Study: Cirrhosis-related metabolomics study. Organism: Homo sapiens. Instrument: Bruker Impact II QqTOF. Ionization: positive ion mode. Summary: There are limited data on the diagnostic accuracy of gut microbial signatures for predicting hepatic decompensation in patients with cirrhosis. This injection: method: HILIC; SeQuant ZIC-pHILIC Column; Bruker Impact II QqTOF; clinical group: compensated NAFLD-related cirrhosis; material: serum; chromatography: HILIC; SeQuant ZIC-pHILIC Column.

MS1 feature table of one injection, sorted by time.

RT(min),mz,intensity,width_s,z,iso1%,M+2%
10.31,336.061,1.1e3,15,-,-,-
10.31,556.063,1.0e3,18,-,-,-
10.31,764.082,1.0e3,12,-,-,-
10.31,875.085,1.0e3,18,1,74,-
10.31,910.751,9.8e2,18,-,-,-
10.31,736.584,8.4e2,15,-,-,-
10.31,602.077,7.3e2,12,-,-,-
10.31,824.071,6.3e2,12,-,-,-
10.31,999.099,4.7e2,15,-,-,-
10.36,93.070,1.9e3,15,-,-,-
10.36,767.078,1.8e3,12,-,-,-
10.36,766.079,1.5e3,18,-,-,-
10.36,338.059,1.5e3,20,-,-,-
10.36,765.082,1.5e3,12,-,-,-
10.36,199.107,1.5e3,23,-,-,-
10.36,503.060,1.5e3,15,-,-,-
10.36,550.071,1.4e3,15,-,-,-
10.36,496.561,1.4e3,12,3,51,-
10.36,340.055,1.3e3,18,-,-,-
10.36,910.086,1.2e3,15,-,-,-
10.36,555.065,1.2e3,15,-,-,-
10.36,71.041,1.1e3,12,-,-,-
10.36,90.059,1.1e3,26,-,-,-
10.36,311.208,9.9e2,32,-,-,-
10.36,579.569,9.8e2,15,-,-,-
10.36,666.061,9.7e2,20,-,-,-
10.36,601.077,9.0e2,15,-,-,-
10.36,730.080,7.9e2,15,-,-,-
10.36,794.080,7.7e2,12,1,80,-
10.36,119.039,7.6e2,15,-,-,-
10.36,911.410,7.6e2,18,-,-,-
10.36,164.069,6.6e2,14,-,-,-
10.36,128.075,6.4e2,26,-,-,-
10.36,730.745,6.2e2,15,-,-,-
10.36,770.066,6.0e2,12,-,-,-
10.36,285.055,5.8e2,15,-,-,-
10.36,86.100,5.5e2,33,-,-,-
10.41,150.081,2.1e3,12,-,-,-
10.41,721.064,1.3e3,20,-,-,-
10.41,820.406,7.0e2,15,-,-,-
10.41,604.570,6.2e2,15,-,-,-
10.41,732.075,5.6e2,18,-,-,-
10.46,113.005,9.7e2,29,-,-,-
10.46,819.745,9.3e2,15,-,-,-
10.50,74.027,1.5e3,12,-,-,-
10.50,106.091,1.1e3,17,-,-,-
10.55,117.118,2.6e3,25,-,-,-
10.55,489.232,2.3e3,29,-,-,-
10.55,115.091,2.2e3,14,-,-,-
10.55,132.081,2.1e3,14,-,-,-
10.55,70.069,2.0e3,12,-,-,-
10.55,133.103,1.6e3,17,-,-,-
10.55,144.071,1.4e3,20,-,-,-
10.55,744.828,1.3e3,20,2,71,-
10.55,166.093,1.1e3,26,-,-,-
10.55,214.098,9.7e2,26,-,-,-
10.55,736.313,7.6e2,12,-,-,-
10.55,182.087,7.4e2,23,-,-,-
10.60,310.121,2.4e3,14,-,-,-
10.60,170.048,2.4e3,12,-,-,-
10.60,733.339,2.2e3,14,-,-,-
10.60,315.240,7.6e2,29,-,-,-
10.65,199.076,2.2e3,12,-,-,-
10.65,367.157,8.8e2,20,-,-,-
10.70,278.130,1.5e3,15,-,-,-
10.70,175.125,9.6e2,27,-,-,-
10.70,156.082,4.7e2,16,-,-,-
10.75,205.088,2.6e3,16,-,-,-
10.75,273.113,7.0e2,7,-,-,-
10.79,338.200,6.6e2,27,-,-,-
10.79,112.091,4.7e2,18,-,-,-
10.81,263.092,2.4e3,12,-,-,-
10.84,218.131,1.9e3,10,-,-,-
10.84,191.073,7.3e2,9,-,-,-
10.84,316.145,4.4e2,6,-,-,-
10.87,176.145,4.3e2,17,-,-,-
10.88,187.077,2.4e3,8,-,-,-
10.88,227.071,1.5e3,9,-,-,-
10.88,180.094,9.9e2,6,-,-,-
10.91,169.064,9.6e2,20,-,-,-
10.91,176.072,8.4e2,8,-,-,-
10.91,302.128,7.8e2,14,-,-,-
10.91,331.118,1.8e3,15,-,-,-
10.91,274.097,8.0e2,8,-,-,-
10.91,657.230,5.1e2,10,-,-,-
10.91,367.191,5.1e2,7,-,-,-
10.91,201.104,3.6e2,7,-,-,-
10.95,291.126,1.7e3,37,-,-,-
10.95,188.182,6.0e2,26,-,-,-
10.95,157.175,5.2e2,9,-,-,-
10.97,190.126,4.7e2,8,-,-,-
10.98,311.139,6.3e2,11,-,-,-
11.00,141.045,7.9e2,81,-,-,-
11.00,201.067,6.3e2,18,-,-,-
11.01,143.024,4.6e2,7,-,-,-
11.03,159.056,1.1e3,22,-,-,-
11.03,81.035,5.6e2,10,-,-,-
11.03,177.013,6.8e2,20,-,-,-
11.03,119.094,6.4e2,7,-,-,-
11.04,203.083,9.5e2,15,-,-,-
